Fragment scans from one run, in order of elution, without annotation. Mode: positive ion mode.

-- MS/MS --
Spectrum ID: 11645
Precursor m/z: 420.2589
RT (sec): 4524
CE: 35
#m/z,intensité
127.1397,7
150.0410,6
157.0518,11
159.1714,13
175.1882,12
192.1122,5
208.9487,5
226.0141,11
272.2006,7
281.2679,7
285.9134,7
291.9299,5
292.7126,4
294.2743,8
301.8430,10
304.2581,4
311.2704,8
325.2080,9
338.0062,5
343.9626,5
353.0532,6
356.0309,5
357.0666,11
366.9559,5
375.4070,22
376.3994,7
377.1472,6
383.9071,13
385.0478,4
388.9104,18
392.2946,6
393.3709,27
402.1784,100
402.9306,53

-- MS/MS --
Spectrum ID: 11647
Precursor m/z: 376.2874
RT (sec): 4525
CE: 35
#m/z,intensité
123.1118,13
125.9555,7
146.1270,11
155.0905,14
178.0195,8
183.0235,6
187.1052,7
198.7763,7
205.0835,8
226.8550,7
255.2178,14
257.1087,14
261.1903,5
264.0214,5
266.9040,10
270.1018,8
275.2646,13
276.7297,19
282.9665,8
287.7296,32
302.1860,9
311.1182,14
316.2817,7
323.0412,8
325.1480,15
327.2994,22
330.0579,16
332.1726,17
335.3532,12
340.3692,64
341.1075,47
345.0128,14
348.7497,10
358.2054,100
359.3292,43
367.4366,17

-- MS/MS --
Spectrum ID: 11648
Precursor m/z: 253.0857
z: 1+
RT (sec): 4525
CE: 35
#m/z,intensité
130.0963,8
150.9576,100
151.9480,90
167.9690,6
180.1702,6
197.9123,12
210.9772,6
212.9152,8
218.0405,9
226.1763,19
236.2936,17
237.2868,21
238.2284,8
239.0837,23

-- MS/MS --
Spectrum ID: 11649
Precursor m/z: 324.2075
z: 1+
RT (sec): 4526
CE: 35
#m/z,intensité
268.1548,100

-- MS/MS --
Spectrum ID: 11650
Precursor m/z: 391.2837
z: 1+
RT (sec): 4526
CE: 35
#m/z,intensité
148.9021,100
149.9813,47
166.9231,26
167.9989,6
261.0087,13
261.8395,6
278.9470,18
280.0116,22
334.1865,6
343.2799,10
346.1588,10
356.4023,4
357.2562,9
360.7945,7
362.3934,4
364.2473,6
374.3677,19
375.1762,23

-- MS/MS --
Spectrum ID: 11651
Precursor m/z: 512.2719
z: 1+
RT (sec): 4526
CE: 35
#m/z,intensité
179.1308,6
209.1647,7
217.0412,9
251.1722,6
265.0869,9
283.9381,9
294.2297,18
302.3563,16
327.2401,5
340.1473,10
354.7158,15
366.2747,12
372.1108,13
381.1007,7
382.3586,6
406.7115,17
411.9785,15
424.1669,18
426.2576,10
439.9313,7
441.5369,9
451.2409,21
452.3766,26
453.3282,26
463.3226,12
466.3130,7
467.3959,7
469.4144,11
471.4003,12
476.8962,66
482.3139,15
484.6849,13
491.9960,15
494.3549,55
495.1093,100
503.0983,19

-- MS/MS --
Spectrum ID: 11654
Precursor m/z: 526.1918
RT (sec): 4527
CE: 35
#m/z,intensité
180.8895,25
200.0178,24
203.2388,19
226.8891,29
227.8232,26
253.0414,33
275.2391,24
282.2966,20
305.1232,24
305.9782,25
310.2932,27
323.3179,48
327.0290,20
357.2628,19
366.8189,40
383.1086,20
404.6674,52
408.3500,35
410.7457,45
426.3609,22
435.1527,45
437.3470,30
442.2297,26
452.4645,35
463.6675,17
468.2403,32
477.2115,24
480.4188,35
488.2824,18
490.4085,56
491.8585,19
498.1462,56
506.1443,92
507.8365,100
508.7127,89
509.3577,75

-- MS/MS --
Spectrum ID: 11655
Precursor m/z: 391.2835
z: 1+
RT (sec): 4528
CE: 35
#m/z,intensité
123.0002,5
148.9720,100
150.0354,73
154.9613,4
164.9754,10
166.9101,34
168.1210,10
169.1386,4
236.9786,5
260.3248,9
278.7348,9
279.9349,45
285.0044,5
286.8294,5
305.2735,8
307.1091,8
317.3833,7
334.2271,17
360.2328,5
362.8948,23
374.2834,42
375.1336,36
380.4664,5

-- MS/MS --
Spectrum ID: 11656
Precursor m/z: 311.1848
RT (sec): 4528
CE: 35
#m/z,intensité
237.1043,20
255.1173,29
275.2715,4
293.0583,100

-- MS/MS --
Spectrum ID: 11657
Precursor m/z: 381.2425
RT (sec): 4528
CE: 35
#m/z,intensité
321.1995,5
323.1925,4
346.3083,5
363.2891,100
364.2732,6

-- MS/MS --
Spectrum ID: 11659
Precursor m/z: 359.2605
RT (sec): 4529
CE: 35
#m/z,intensité
251.1951,11
265.2486,6
295.9871,5
313.2002,5
323.2264,7
339.0981,4
341.2240,100

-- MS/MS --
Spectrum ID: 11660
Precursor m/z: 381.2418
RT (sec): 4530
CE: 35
#m/z,intensité
209.1960,6
307.1414,5
321.3568,5
323.0897,6
335.2990,5
363.2422,100

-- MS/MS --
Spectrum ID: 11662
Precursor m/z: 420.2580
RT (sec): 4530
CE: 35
#m/z,intensité
121.0814,8
122.9193,18
124.8519,6
135.0457,10
140.9226,7
143.1560,10
147.0744,4
148.9480,7
150.9986,8
184.8750,13
197.1588,7
213.8036,5
215.0959,12
234.1575,5
273.9183,4
286.1936,11
302.1541,9
303.9925,12
305.2289,5
324.8832,6
332.0066,6
332.9671,5
346.2639,14
353.1307,5
356.8960,14
359.0143,23
362.3874,5
367.1749,7
371.3087,5
377.2287,13
384.0051,14
385.1816,45
389.3591,6
402.2449,100
403.0071,39
411.1870,9

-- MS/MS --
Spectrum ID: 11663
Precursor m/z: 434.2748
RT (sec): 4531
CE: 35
#m/z,intensité
136.8810,15
154.9595,5
180.9562,14
191.0971,9
199.1600,12
211.1294,6
222.9246,10
249.0213,14
260.2944,7
271.2941,7
272.0943,12
276.2776,5
286.2570,10
299.1160,21
316.7467,12
328.9387,10
330.2715,7
338.3110,9
347.2151,9
358.4375,9
361.9105,5
371.4551,19
374.3538,30
381.0123,12
382.8372,14
385.3438,5
388.2030,22
390.1098,7
393.4340,12
399.0496,94
403.1407,35
405.0767,16
411.2617,8
416.4273,100
417.2032,74
418.3883,6

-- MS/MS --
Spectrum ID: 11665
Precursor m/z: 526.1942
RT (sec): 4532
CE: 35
#m/z,intensité
182.8406,17
213.9421,19
224.2401,19
234.9045,27
279.1894,28
287.2272,29
289.1902,16
312.0767,15
330.1439,21
334.9352,38
337.2271,30
349.0675,55
353.2615,23
354.0870,27
363.8567,23
369.2275,17
380.1511,30
425.3727,21
436.1186,19
440.3381,30
450.7375,19
462.2522,32
463.3576,30
465.5282,78
466.4523,39
467.3829,52
471.3775,33
477.0749,50
479.5158,17
484.3161,19
489.5128,29
502.4932,25
505.0204,29
507.3792,67
508.2628,100
509.2737,59

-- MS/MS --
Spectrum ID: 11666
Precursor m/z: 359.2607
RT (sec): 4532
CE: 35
#m/z,intensité
251.2405,9
271.0563,4
313.3715,6
323.3061,9
341.2145,100

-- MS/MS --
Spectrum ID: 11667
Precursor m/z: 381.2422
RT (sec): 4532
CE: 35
#m/z,intensité
293.0979,4
321.2609,5
323.2944,4
335.3041,5
363.2677,100
364.2773,4

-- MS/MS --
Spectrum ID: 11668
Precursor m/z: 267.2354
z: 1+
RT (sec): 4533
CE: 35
#m/z,intensité
108.9512,21
122.8716,19
136.9249,5
149.0782,5
151.0573,16
169.0271,19
193.0893,6
209.1234,19
211.1485,10
221.2780,4
225.1911,11
231.1594,7
239.2309,8
249.2752,100
251.0442,14
257.8195,4

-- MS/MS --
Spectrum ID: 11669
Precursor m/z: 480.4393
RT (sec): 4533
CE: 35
#m/z,intensité
137.0819,13
179.2079,11
185.1595,14
206.0208,13
262.1773,17
267.1711,16
283.0670,12
289.3006,11
291.0491,28
296.2351,17
304.0718,23
318.3358,19
319.0916,17
322.9898,37
374.1943,13
380.1823,18
387.1545,11
397.2861,16
403.1575,21
405.2093,10
406.1947,12
407.0018,22
408.1314,15
412.8412,29
417.0147,27
419.2156,45
422.3267,100
427.2220,11
431.0160,15
434.1349,33
435.1736,42
437.2840,12
448.4763,11
456.4366,11
461.7753,41
463.4197,72

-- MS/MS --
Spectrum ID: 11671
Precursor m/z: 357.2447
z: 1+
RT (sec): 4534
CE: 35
#m/z,intensité
123.1086,6
313.1856,12
323.3810,16
341.2589,100

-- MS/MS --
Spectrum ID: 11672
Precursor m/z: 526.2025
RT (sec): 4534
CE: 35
#m/z,intensité
238.8813,15
241.2829,16
260.0312,24
317.1515,13
322.1277,13
327.2580,51
352.3921,14
353.3419,20
379.0881,39
393.1544,19
395.3918,11
409.2025,11
411.9136,16
420.5137,17
422.0797,14
422.9634,20
424.1656,20
428.1578,41
435.4116,9
436.5032,20
449.7025,16
452.2053,18
459.2178,11
461.7216,20
464.8494,14
467.3854,52
468.1743,27
470.0317,19
477.4897,12
480.2378,24
484.7098,16
507.4271,33
508.4222,100
509.2449,36
511.6581,15
516.9524,15

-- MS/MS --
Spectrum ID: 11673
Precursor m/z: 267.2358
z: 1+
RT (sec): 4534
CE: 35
#m/z,intensité
82.9554,7
94.9745,7
97.0493,4
108.9927,11
123.0348,19
147.0334,5
150.9432,7
167.0610,5
169.1499,9
172.9972,5
183.1485,4
191.0903,9
197.2064,6
203.1294,4
206.9797,6
209.0860,29
211.1309,12
221.2101,11
223.1530,8
225.0902,10
231.1049,27
234.9473,4
239.2513,15
249.1971,100
250.2563,5
251.0966,14

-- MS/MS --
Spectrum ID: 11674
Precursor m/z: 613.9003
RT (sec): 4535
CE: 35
#m/z,intensité
180.9869,26
204.7616,19
223.1011,32
237.1541,28
252.0921,19
266.9328,28
279.2138,22
321.3774,37
324.1129,26
335.3528,26
337.1422,21
351.1680,27
367.1845,65
369.3325,22
399.4080,24
410.3766,20
413.9869,25
423.3177,38
441.1827,82
465.5383,40
478.9644,16
481.4025,29
483.3207,19
499.5500,19
501.3248,18
523.4022,30
525.1295,33
526.7970,65
539.3777,54
553.3819,100
566.2645,37
567.5038,57
577.4859,38
584.3678,18
595.2075,31
596.0482,75

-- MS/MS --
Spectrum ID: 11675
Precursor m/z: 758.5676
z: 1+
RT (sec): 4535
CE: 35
#m/z,intensité
265.0893,20
280.9707,32
324.7780,20
360.3127,16
378.3700,22
379.2264,14
381.3558,13
415.3040,44
492.8555,16
496.4237,54
502.9341,66
541.5070,14
562.5549,18
576.5441,12
581.8813,16
610.3000,62
624.3641,35
627.5182,20
634.9901,20
639.3979,71
640.8224,28
658.0438,14
662.6025,11
670.7626,20
680.5515,11
683.7267,12
697.3726,15
699.8057,19
700.5176,19
711.8818,32
713.1395,15
717.7524,13
724.5483,17
731.3644,14
740.7716,100
741.5914,24

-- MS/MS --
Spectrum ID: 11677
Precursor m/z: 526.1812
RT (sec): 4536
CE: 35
#m/z,intensité
154.9621,6
169.0854,7
175.0105,12
205.2287,5
221.1065,9
225.9244,5
235.1291,22
256.1621,9
291.1061,6
293.1133,5
297.0598,8
308.3516,6
334.3076,7
336.1617,6
339.3110,7
351.2928,6
369.3884,5
370.7128,24
375.2877,9
390.2726,9
393.1090,6
395.3062,5
400.9341,22
412.1989,6
425.1331,5
437.9721,6
453.2626,9
464.4389,5
466.4253,5
467.5731,24
470.3094,20
483.5258,11
484.7793,14
507.3265,22
508.3024,68
509.3957,100

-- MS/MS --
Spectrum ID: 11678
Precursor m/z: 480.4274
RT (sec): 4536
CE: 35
#m/z,intensité
140.9023,14
164.8355,13
168.8066,11
194.0133,12
241.2576,13
251.2318,14
254.1494,12
256.7731,10
275.1899,20
278.2669,11
307.3257,23
323.3029,20
340.0397,11
348.1170,10
350.0612,13
350.8899,23
352.1431,9
355.2728,45
376.3327,18
379.4355,27
390.2039,19
395.9691,23
406.0784,23
411.1874,22
419.2723,11
422.1896,11
423.2317,54
424.0259,28
431.1179,15
434.0969,33
435.1518,31
443.8664,11
444.5278,54
445.4443,10
462.0194,61
463.2315,100

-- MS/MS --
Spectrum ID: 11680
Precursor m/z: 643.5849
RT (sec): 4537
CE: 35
#m/z,intensité
195.1645,23
197.1995,17
208.9608,16
237.2532,18
249.0215,22
267.0304,57
285.3568,27
301.2024,23
311.2625,100
323.2662,57
327.3937,16
329.2546,30
340.1571,23
383.2028,20
397.1325,28
399.1312,46
439.3369,45
453.1656,18
457.3702,29
469.5406,27
511.4122,50
512.4048,38
522.2455,44
539.2742,21
541.0685,17
543.4655,26
552.7719,61
555.5456,22
583.2068,74
584.4536,21
598.3549,23
601.4036,33
603.8121,16
607.3079,27
625.3483,42
626.2455,41

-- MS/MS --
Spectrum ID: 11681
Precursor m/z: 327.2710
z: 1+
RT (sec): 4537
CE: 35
#m/z,intensité
174.9861,7
182.9335,5
197.0230,6
250.9509,18
252.8818,33
255.2163,15
283.3166,4
287.7361,6
297.3215,11
311.2126,100
312.3452,6

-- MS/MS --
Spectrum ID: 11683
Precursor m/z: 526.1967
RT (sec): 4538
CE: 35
#m/z,intensité
169.1189,7
182.1545,7
230.7361,19
235.2910,14
237.1734,10
257.1855,10
265.1694,13
273.2498,8
277.2004,25
308.2241,9
309.1119,16
323.0872,8
345.9939,14
351.1775,9
352.2356,15
352.9355,25
369.2744,44
377.3879,20
381.6542,12
391.3693,16
393.2319,32
401.4363,14
409.3745,18
449.3530,28
453.2558,7
463.1414,16
475.5006,25
477.1178,36
481.0032,12
490.5225,31
494.2672,7
494.8891,10
497.3628,8
507.7141,44
508.8023,100
509.6182,15

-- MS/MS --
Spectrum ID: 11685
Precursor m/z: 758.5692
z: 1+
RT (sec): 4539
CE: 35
#m/z,intensité
237.0996,15
249.0549,8
253.2425,23
281.2206,100
293.2290,26
320.9983,14
324.9451,22
337.1008,11
340.2508,35
381.3198,9
414.0284,15
424.3760,16
432.2807,18
444.3324,23
461.2103,18
464.1392,37
470.4532,13
496.5260,18
504.0380,27
572.5118,24
604.6871,15
607.0792,19
670.4468,36
671.3493,15
681.1721,25
684.5191,18
685.9644,15
699.6492,36
712.3107,29
716.6528,16
721.9690,44
722.8025,14
739.7014,12
740.4509,65

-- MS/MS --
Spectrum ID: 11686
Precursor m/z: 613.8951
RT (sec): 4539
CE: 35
#m/z,intensité
217.2166,26
221.1133,45
227.1386,29
251.1019,52
269.2698,35
293.0827,28
295.2673,26
296.2511,29
325.3399,27
331.2785,25
351.4146,27
353.1503,51
369.2567,24
383.4436,27
395.0273,29
396.4460,26
409.0351,30
420.1572,22
465.3204,39
469.1906,37
483.4382,33
485.3580,28
488.3477,27
498.4464,27
512.1539,28
523.5908,23
525.3289,88
533.1429,40
540.3706,24
553.5679,32
564.1553,32
568.3378,46
591.1597,40
594.0529,29
595.3499,95
596.4308,100

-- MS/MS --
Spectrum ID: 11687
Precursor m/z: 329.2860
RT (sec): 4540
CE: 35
#m/z,intensité
175.0710,5
181.1622,5
183.1034,10
197.1705,7
239.1431,5
250.8940,21
252.9000,32
255.1349,22
269.2043,4
283.1946,7
285.0246,5
293.2899,5
297.1156,7
308.9456,4
311.1750,100
312.0225,10

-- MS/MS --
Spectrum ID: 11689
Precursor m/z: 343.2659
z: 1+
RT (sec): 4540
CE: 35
#m/z,intensité
307.2125,4
325.2527,100

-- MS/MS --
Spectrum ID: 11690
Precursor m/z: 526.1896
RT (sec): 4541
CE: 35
#m/z,intensité
178.1447,43
192.9608,14
209.0259,41
238.8650,14
268.0507,17
293.1745,90
295.3470,33
308.1816,22
321.0184,19
327.3189,38
335.3334,35
340.1934,24
351.3644,28
352.3090,14
381.3931,20
383.1266,21
396.1890,36
407.3319,30
408.3767,33
411.2295,26
425.4432,13
431.3377,39
433.9340,16
437.7949,30
438.4014,14
445.1147,43
449.3266,67
463.4447,27
465.2659,57
467.3123,75
472.1279,40
490.3270,39
495.2575,23
507.2363,100
508.1042,86
508.9980,90

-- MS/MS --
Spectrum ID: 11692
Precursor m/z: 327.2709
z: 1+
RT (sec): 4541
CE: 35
#m/z,intensité
115.0775,4
129.9174,4
137.0156,8
174.9609,10
176.8645,5
181.0443,6
183.1830,9
187.1638,5
197.2121,13
203.0987,5
215.0309,9
249.1279,7
250.8818,29
252.9435,42
255.1607,25
265.3239,4
267.1728,7
269.2859,5
283.1432,4
287.9841,10
297.1418,13
310.6661,20
311.3504,100
312.2018,12

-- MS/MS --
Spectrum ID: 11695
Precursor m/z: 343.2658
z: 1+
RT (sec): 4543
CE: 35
#m/z,intensité
325.2191,100

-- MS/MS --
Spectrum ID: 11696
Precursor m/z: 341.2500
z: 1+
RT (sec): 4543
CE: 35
#m/z,intensité
305.2781,5
323.2262,100

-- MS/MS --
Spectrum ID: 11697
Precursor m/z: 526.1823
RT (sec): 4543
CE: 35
#m/z,intensité
191.0844,6
239.1873,17
279.1918,6
280.9719,13
293.0104,8
295.2158,13
297.1716,6
298.1855,12
301.1833,5
311.2691,6
323.2396,10
335.3528,15
341.3076,7
349.0328,6
352.3065,6
353.4147,12
363.3901,5
370.2531,6
395.3124,11
408.2283,10
424.4124,19
433.5280,6
451.3762,17
452.1768,6
465.2752,23
467.4453,6
480.6676,21
483.3109,13
484.7144,8
490.4152,14
493.0086,8
495.0303,11
507.9081,100
508.6776,7
509.2972,20
517.1214,11

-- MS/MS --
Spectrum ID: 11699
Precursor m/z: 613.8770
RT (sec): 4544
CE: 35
#m/z,intensité
250.7504,7
262.0900,7
277.1782,15
288.9753,9
309.1382,24
311.3726,11
313.3549,9
351.2258,11
352.2925,10
353.0656,9
369.4095,7
381.1140,16
393.2771,7
395.2600,10
397.4438,12
403.4089,9
409.4203,7
425.1530,11
441.2388,20
453.4236,12
459.1271,9
479.4398,8
481.2372,11
482.9455,24
499.4341,11
525.2025,12
540.5079,9
549.4212,13
553.1728,23
555.4006,11
562.4365,10
570.3234,17
577.0770,14
581.0674,7
582.1786,7
595.3760,100

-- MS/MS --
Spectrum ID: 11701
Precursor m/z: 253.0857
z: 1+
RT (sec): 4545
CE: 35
#m/z,intensité
128.9476,8
150.9890,100
152.0658,7
167.0915,4
185.0780,5
197.1042,9
225.1650,12
235.1522,20
238.1572,18

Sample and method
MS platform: LTQ-FT (Thermo Fisher Scientific)
Sample: blank injection
Data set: LC-MS analysis of parsley
Repository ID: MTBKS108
